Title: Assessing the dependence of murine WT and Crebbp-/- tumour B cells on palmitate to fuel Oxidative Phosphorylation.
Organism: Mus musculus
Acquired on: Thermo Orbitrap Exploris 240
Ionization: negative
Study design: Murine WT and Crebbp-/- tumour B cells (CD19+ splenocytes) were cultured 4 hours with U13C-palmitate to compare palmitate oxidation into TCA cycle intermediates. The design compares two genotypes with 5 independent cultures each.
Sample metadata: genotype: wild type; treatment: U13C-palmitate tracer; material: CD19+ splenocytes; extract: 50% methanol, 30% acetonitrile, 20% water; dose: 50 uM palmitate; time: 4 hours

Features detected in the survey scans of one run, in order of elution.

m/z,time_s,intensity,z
424.829,944,1.0e5,-
532.773,944,9.1e4,-
676.693,944,9.0e4,-
660.719,944,8.2e4,-
379.833,944,7.7e4,-
371.847,944,7.4e4,-
594.747,944,7.3e4,-
782.657,944,5.9e4,-
387.820,944,5.6e4,-
516.798,944,5.5e4,-
312.876,944,4.9e4,-
654.711,944,4.7e4,-
449.789,944,4.6e4,-
501.772,944,3.7e4,-
204.913,947,6.7e5,-
256.864,947,4.2e4,-
350.870,948,3.4e5,-
360.827,948,4.9e4,-
284.898,948,4.3e4,-
296.856,949,3.7e4,-
194.952,950,4.6e4,-
282.903,951,6.0e4,-
426.799,951,5.0e4,-
327.985,952,6.5e4,-
280.882,952,6.2e4,-
174.918,952,4.7e4,-
216.931,954,4.5e4,-
76.988,954,4.1e4,-
80.965,956,6.7e5,-
240.890,956,7.5e4,-
238.889,957,9.5e4,-
393.957,957,5.3e4,-
278.881,958,7.1e4,-
344.853,958,6.4e4,-
162.960,959,5.0e5,-
204.913,959,4.2e5,-
195.906,959,1.6e5,-
117.929,959,1.5e5,-
118.918,959,5.4e4,-
192.911,959,5.2e4,-
410.825,959,4.9e4,-
450.817,959,3.7e4,-
228.932,960,6.3e5,-
244.906,960,5.3e5,-
416.842,960,3.5e5,-
334.896,960,3.1e5,-
294.904,960,2.4e5,-
400.868,960,2.2e5,-
188.939,960,1.8e5,-
268.924,960,1.6e5,-
456.834,960,1.5e5,-
272.883,960,1.0e5,-
440.860,960,9.4e4,-
522.806,960,8.0e4,-
312.914,960,6.9e4,-
266.929,960,4.6e4,-
386.846,960,4.3e4,-
346.854,960,3.5e4,-
91.022,961,4.3e5,-
73.030,961,3.5e5,-
74.025,961,1.1e5,-
194.952,961,8.1e4,-
74.025,964,1.1e5,-
94.993,966,4.2e5,-
73.030,967,3.6e5,-
162.960,968,2.9e5,-
377.983,969,5.1e4,-
115.004,969,4.9e4,-
234.945,970,6.3e4,-
224.916,972,8.9e4,-
158.944,972,5.9e4,-
264.908,972,4.8e4,-
394.851,972,3.5e4,-
200.957,973,6.7e4,-
246.930,974,4.3e4,-
91.022,976,4.8e5,-
195.906,978,3.7e5,-
117.929,978,2.6e5,-
118.918,978,1.3e5,-
272.883,978,1.3e5,-
192.911,978,1.3e5,-
114.934,978,1.2e5,-
165.058,978,6.8e4,-
103.999,978,4.7e4,-
134.986,980,3.8e4,-
73.030,981,3.5e5,-
172.958,982,4.7e5,-
94.993,982,4.6e5,-
74.025,983,1.1e5,-
172.958,985,4.8e5,-
94.993,985,4.6e5,-
262.907,985,1.2e5,-
328.879,985,7.2e4,-
118.952,986,3.8e4,-
91.022,989,4.7e5,-
117.929,989,9.1e4,-
114.934,989,4.8e4,-
195.906,991,2.1e5,-
74.025,991,1.1e5,-
272.883,991,1.1e5,-
192.911,991,6.2e4,-
80.965,992,6.4e5,-
73.030,992,3.5e5,-
94.993,995,4.3e5,-
74.025,995,1.1e5,-
91.022,997,4.7e5,-
195.906,1001,2.1e5,-
272.883,1001,1.1e5,-
78.959,1001,7.1e4,-
192.911,1001,6.4e4,-
117.929,1002,5.9e4,-
180.958,1003,6.0e4,-
172.958,1004,5.1e5,-
91.022,1004,4.7e5,-
94.993,1004,4.5e5,-
237.124,1004,3.7e5,-
222.915,1004,1.6e5,-
258.891,1008,3.5e4,-
74.025,1010,1.0e5,-
294.912,1010,6.9e4,-
165.019,1010,3.7e4,-
94.993,1011,4.5e5,-
73.030,1011,3.5e5,-
172.958,1013,5.0e5,-
81.046,1013,3.3e5,-
376.860,1013,4.8e4,-
80.965,1014,6.5e5,-
94.993,1015,4.5e5,-
96.970,1015,4.5e5,-
254.919,1015,1.6e5,-
194.952,1017,1.3e5,-
74.025,1018,1.1e5,-
354.878,1026,6.7e4,-
74.025,1029,1.1e5,-
117.929,1029,1.0e5,-
272.883,1029,7.7e4,-
80.965,1030,6.4e5,-
165.058,1032,7.0e4,-
172.958,1033,5.0e5,-
94.993,1034,4.6e5,-
73.030,1034,3.5e5,-
332.896,1036,4.3e4,-
191.020,1037,5.4e4,-
195.906,1040,1.9e5,-
272.883,1040,8.8e4,-
192.911,1040,6.7e4,-
172.958,1048,4.7e5,-
162.960,1048,1.3e5,-
343.063,1048,3.5e4,-
80.965,1052,6.4e5,-
74.025,1055,1.1e5,-
94.993,1057,4.6e5,-
237.124,1057,4.0e5,-
154.960,1057,6.0e4,-
169.098,1057,4.8e5,-
162.960,1057,1.2e5,-
172.970,1060,1.6e5,-
94.993,1061,4.4e5,-
195.906,1062,1.2e5,-
272.883,1062,8.6e4,-
192.911,1062,4.5e4,-
74.025,1065,1.2e5,-
162.960,1066,1.1e5,-
162.960,1071,1.1e5,-
74.025,1073,1.1e5,-
94.993,1077,4.7e5,-
74.025,1079,1.1e5,-
74.994,1081,6.4e4,-
192.920,1083,4.9e4,-
73.030,1083,3.6e5,-
195.906,1084,1.4e5,-
272.883,1084,7.2e4,-
192.911,1084,4.8e4,-
116.929,1085,6.2e5,-
117.929,1085,7.8e4,-
123.946,1085,5.0e4,-
237.124,1087,4.0e5,-
195.906,1091,1.3e5,-
272.883,1091,7.2e4,-
94.993,1093,4.4e5,-
250.948,1094,2.2e5,-
80.965,1095,6.7e5,-
91.022,1096,5.6e5,-
163.062,1097,7.3e5,-
165.058,1101,6.0e4,-
74.025,1103,1.2e5,-
94.993,1104,4.5e5,-
162.960,1104,9.0e4,-
169.098,1105,5.6e5,-
163.062,1109,7.2e5,-
90.971,1110,3.9e5,-
117.929,1111,1.2e5,-
162.960,1111,9.1e4,-
192.911,1111,3.8e4,-
118.918,1111,3.8e4,-
237.124,1112,4.0e5,-
116.035,1112,4.9e4,-
272.883,1115,4.3e4,-
94.993,1118,4.5e5,-
169.098,1120,5.1e5,-
